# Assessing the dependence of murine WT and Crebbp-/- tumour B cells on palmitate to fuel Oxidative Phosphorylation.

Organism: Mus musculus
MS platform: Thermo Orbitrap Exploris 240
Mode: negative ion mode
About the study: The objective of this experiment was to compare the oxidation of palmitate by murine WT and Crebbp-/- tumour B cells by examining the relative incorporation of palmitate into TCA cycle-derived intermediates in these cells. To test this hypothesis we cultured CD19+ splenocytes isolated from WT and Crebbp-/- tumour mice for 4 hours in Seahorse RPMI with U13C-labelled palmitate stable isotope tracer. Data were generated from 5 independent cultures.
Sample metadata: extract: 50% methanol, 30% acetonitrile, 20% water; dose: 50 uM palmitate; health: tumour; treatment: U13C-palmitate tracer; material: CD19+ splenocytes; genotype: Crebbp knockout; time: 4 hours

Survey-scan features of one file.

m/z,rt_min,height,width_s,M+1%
417.975,19.22,3.8e4,20,-
527.133,19.22,3.8e4,27,-
235.121,19.23,2.9e5,19,18
292.192,19.23,8.1e4,15,-
294.904,19.23,3.8e4,25,-
73.030,19.25,4.5e5,24,-
154.947,19.25,2.4e5,29,-
221.155,19.25,2.1e5,18,15
406.902,19.25,1.2e5,109,22
286.014,19.25,4.1e4,25,-
480.348,19.25,3.9e4,12,-
162.960,19.26,1.7e5,26,-
444.199,19.26,1.2e5,21,-
361.260,19.26,7.8e4,14,-
226.181,19.26,4.9e4,22,-
355.187,19.26,4.6e4,14,-
149.108,19.28,7.1e5,15,-
237.124,19.28,6.0e5,28,-
228.932,19.28,1.6e5,27,-
189.132,19.28,1.4e5,19,14
377.983,19.28,9.1e4,27,-
336.327,19.28,4.9e4,17,-
111.000,19.28,4.7e4,16,-
327.985,19.28,4.1e4,25,-
395.090,19.28,4.1e4,19,-
421.227,19.28,3.7e4,36,-
205.160,19.29,4.1e5,20,18
174.955,19.29,9.2e4,29,-
235.170,19.29,5.5e4,21,-
392.863,19.29,3.6e4,27,-
312.011,19.31,2.3e5,31,-
290.029,19.33,1.4e5,39,-
173.957,19.33,1.4e5,25,19
204.913,19.33,5.2e4,31,-
167.054,19.34,3.6e4,8,-
194.940,19.36,4.9e4,44,-
232.925,19.37,1.9e5,23,-
272.019,19.37,1.5e5,35,-
165.058,19.39,8.2e4,45,-
106.041,19.40,1.9e5,7,-
107.036,19.40,4.4e4,9,-
183.082,19.40,3.9e4,11,-
118.918,19.45,4.2e4,30,-
411.090,19.48,3.7e4,119,-
165.058,19.52,9.2e4,9,-
235.954,19.52,7.4e4,35,-
313.931,19.55,4.1e4,33,-
358.880,19.58,5.3e4,100,-
320.895,19.60,7.9e4,56,-
73.030,19.69,4.4e5,10,-
149.108,19.77,6.1e5,17,-
73.030,19.79,4.6e5,12,-
165.058,19.79,1.1e5,11,-
126.905,19.81,9.9e4,42,-
176.010,19.89,1.2e5,63,-
149.108,19.90,7.0e5,8,-
237.124,19.92,5.8e5,19,-
167.054,19.95,3.6e4,23,-
272.883,19.97,8.2e4,84,-
165.058,20.00,1.1e5,9,-
74.025,20.03,9.0e4,4,-
335.902,20.03,3.9e4,106,-
106.041,20.04,2.8e5,4,-
74.025,20.16,9.1e4,15,-
336.898,20.17,1.3e5,125,-
83.025,20.20,8.7e4,6,-
106.041,20.22,2.9e5,4,-
82.041,20.22,4.6e4,6,-
258.921,20.25,1.8e5,150,-
165.058,20.27,1.1e5,17,-
337.898,20.27,3.9e4,98,-
74.025,20.38,8.9e4,12,-
242.961,20.39,5.3e4,80,-
257.925,20.39,5.1e4,80,-
302.928,20.47,4.5e4,79,-
280.903,20.50,5.3e4,120,-
165.058,20.57,1.1e5,25,-
74.025,20.57,8.8e4,9,-
76.988,20.61,4.9e4,7,-
380.905,20.64,5.1e4,98,-
199.954,20.64,3.7e4,111,-
237.124,20.66,6.7e5,45,-
106.041,20.66,1.4e5,6,-
275.935,20.68,6.7e4,131,-
73.030,20.69,5.0e5,48,-
277.931,20.69,4.6e4,129,-
440.872,20.76,4.3e4,89,-
259.921,20.76,4.1e4,92,-
74.025,20.79,8.1e4,9,-
73.030,20.80,5.1e5,57,-
164.984,20.82,5.1e4,83,-
165.058,20.88,1.3e5,27,-
74.025,20.88,8.6e4,7,-
169.098,20.93,6.5e5,26,-
106.041,20.95,1.4e5,26,-
166.058,20.98,5.0e4,51,-
81.046,21.02,6.4e4,6,-
436.038,21.02,3.6e4,124,-
74.025,21.04,8.9e4,18,-
169.098,21.21,7.1e5,15,-
